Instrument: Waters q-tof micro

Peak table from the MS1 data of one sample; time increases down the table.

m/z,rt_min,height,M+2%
413.266,6.55,4.8e2,-
618.616,6.56,4.8e2,-
146.980,6.56,4.7e2,-
164.016,6.56,5.1e2,-
526.438,6.58,6.6e2,-
332.326,6.58,4.6e2,-
339.345,6.58,7.1e2,-
421.346,6.58,6.3e2,-
688.610,6.59,7.9e2,-
664.530,6.59,5.9e2,-
350.255,6.59,4.5e2,-
288.923,6.59,1.0e3,-
647.561,6.59,6.8e2,-
239.149,6.59,1.2e3,-
688.619,6.59,9.6e2,-
125.986,6.59,8.4e2,-
482.397,6.59,5.2e2,-
607.573,6.60,5.6e2,-
648.559,6.60,4.9e2,-
239.156,6.61,8.8e2,-
686.439,6.61,7.6e2,-
393.295,6.61,5.9e2,-
723.508,6.61,5.1e2,-
100.113,6.61,4.7e2,-
150.027,6.61,6.0e2,-
736.536,6.61,4.9e2,-
663.525,6.62,1.0e3,-
84.961,6.62,6.6e2,-
219.181,6.62,4.9e2,-
846.281,6.62,9.1e2,-
151.097,6.62,5.9e2,-
144.983,6.63,9.0e2,-
818.662,6.63,7.4e2,-
304.303,6.63,6.1e2,-
103.958,6.63,5.3e2,-
707.489,6.63,9.2e2,-
663.535,6.63,7.3e2,-
167.156,6.63,5.8e2,-
133.068,6.63,6.1e2,-
128.144,6.64,5.6e2,-
703.423,6.64,5.5e2,-
219.176,6.64,5.8e2,-
482.406,6.64,5.8e2,-
144.981,6.65,6.3e2,-
145.019,6.65,5.5e2,-
868.689,6.65,5.4e2,-
111.091,6.65,5.1e2,-
981.279,6.65,8.4e2,-
983.281,6.65,7.1e2,-
707.504,6.65,6.9e2,-
339.344,6.65,6.6e2,-
981.263,6.65,6.7e2,-
665.462,6.65,6.1e2,-
847.282,6.65,5.7e2,-
350.248,6.65,5.0e2,-
288.929,6.66,7.5e2,-
982.268,6.66,6.9e2,-
980.266,6.66,6.3e2,-
847.732,6.66,5.9e2,-
89.061,6.66,5.3e2,-
220.936,6.66,4.9e2,-
705.542,6.67,1.1e3,-
267.969,6.67,4.8e2,-
242.924,6.67,4.5e2,-
146.980,6.68,5.7e2,-
512.414,6.68,5.2e2,-
665.445,6.68,5.0e2,-
526.431,6.69,5.8e2,-
150.028,6.69,5.5e2,-
279.093,6.69,6.3e2,-
150.025,6.69,5.6e2,-
100.111,6.69,5.3e2,-
703.409,6.69,5.5e2,-
145.018,6.70,6.4e2,-
219.176,6.70,5.4e2,-
709.504,6.70,7.8e2,-
707.491,6.70,7.6e2,-
181.030,6.70,5.7e2,-
139.122,6.70,5.0e2,-
133.082,6.71,7.9e2,-
570.457,6.71,6.8e2,-
665.459,6.71,6.0e2,-
482.408,6.71,5.0e2,-
760.672,6.71,7.9e2,-
339.342,6.71,5.9e2,-
685.459,6.71,5.5e2,-
195.120,6.72,9.3e2,-
526.424,6.72,4.8e2,-
736.550,6.72,7.9e2,-
730.674,6.72,7.1e2,-
760.693,6.72,6.4e2,-
220.934,6.72,6.0e2,-
164.014,6.72,5.9e2,-
139.125,6.72,5.5e2,-
720.688,6.73,6.5e2,-
931.850,6.73,7.2e2,-
930.854,6.73,6.8e2,-
702.421,6.75,8.1e2,-
327.199,6.75,5.8e2,-
685.438,6.75,1.1e3,-
151.096,6.75,6.7e2,-
737.552,6.75,6.2e2,-
135.085,6.76,9.0e2,-
133.084,6.76,7.7e2,-
570.457,6.76,5.7e2,-
130.159,6.76,9.4e2,-
482.402,6.76,5.3e2,-
181.035,6.77,6.4e2,-
633.520,6.77,6.0e2,-
632.626,6.77,5.1e2,-
723.504,6.77,5.0e2,-
632.641,6.77,7.0e2,-
202.217,6.77,6.0e2,-
672.624,6.78,1.0e3,-
125.985,6.78,5.7e2,-
239.149,6.78,1.0e3,-
220.936,6.78,7.0e2,-
125.987,6.78,6.5e2,-
468.383,6.78,5.8e2,-
707.488,6.79,5.8e2,-
219.177,6.79,8.4e2,-
102.136,6.79,9.4e2,-
702.412,6.79,8.6e2,-
139.124,6.79,7.6e2,-
930.845,6.79,5.5e2,-
217.105,6.79,5.4e2,-
327.382,6.79,5.1e2,-
150.027,6.79,5.0e2,-
709.515,6.80,9.7e2,-
649.502,6.80,4.8e2,-
84.959,6.80,7.3e2,-
734.665,6.80,4.9e2,-
128.954,6.80,4.7e2,-
685.439,6.81,1.2e3,-
702.426,6.81,6.2e2,-
707.500,6.81,7.0e2,-
120.982,6.81,5.8e2,-
139.121,6.81,5.0e2,-
179.037,6.82,9.9e2,-
90.977,6.82,8.7e2,-
512.421,6.82,6.8e2,-
195.123,6.82,1.2e3,-
570.455,6.82,6.0e2,-
220.932,6.82,5.2e2,-
279.096,6.83,7.1e2,-
173.079,6.83,5.4e2,-
723.505,6.83,4.7e2,-
144.984,6.83,8.6e2,-
332.328,6.83,4.8e2,-
526.430,6.84,6.3e2,-
327.198,6.84,5.9e2,-
737.555,6.84,4.8e2,-
97.076,6.84,4.6e2,-
723.559,6.84,1.0e3,-
712.631,6.84,6.5e2,-
236.166,6.85,5.6e2,-
698.864,6.85,1.2e3,-
699.413,6.85,4.7e2,-
699.059,6.86,8.5e2,-
350.260,6.86,5.8e2,-
699.546,6.86,5.1e2,-
723.583,6.86,9.6e2,-
239.149,6.86,9.0e2,-
279.092,6.86,7.4e2,-
788.562,6.86,6.7e2,-
556.446,6.86,4.8e2,-
698.993,6.86,4.5e2,-
681.489,6.87,6.0e2,-
723.498,6.87,5.0e2,-
90.975,6.87,5.8e2,-
220.936,6.87,5.2e2,-
363.307,6.87,4.6e2,-
283.175,6.88,7.0e2,-
482.405,6.88,6.8e2,-
736.544,6.88,7.3e2,-
685.424,6.88,6.1e2,-
570.461,6.89,4.9e2,-
150.026,6.89,6.4e2,-
744.683,6.90,6.3e2,-
760.652,6.90,4.9e2,-
393.300,6.90,6.3e2,-
181.035,6.92,5.9e2,-
327.203,6.92,5.7e2,-
135.082,6.92,5.1e2,-
179.033,6.93,1.1e3,-
686.433,6.93,6.1e2,-
696.686,6.93,8.6e2,-
135.087,6.93,6.0e2,-
145.017,6.93,6.0e2,-
707.496,6.93,5.4e2,-
709.514,6.93,9.9e2,-
111.091,6.93,7.0e2,-
350.253,6.93,6.7e2,-
1055.291,6.94,6.4e2,-
393.314,6.94,5.1e2,-
1056.290,6.94,7.1e2,-
1054.286,6.94,5.2e2,-
685.438,6.95,9.4e2,-
242.925,6.95,4.9e2,-
332.329,6.95,4.5e2,-
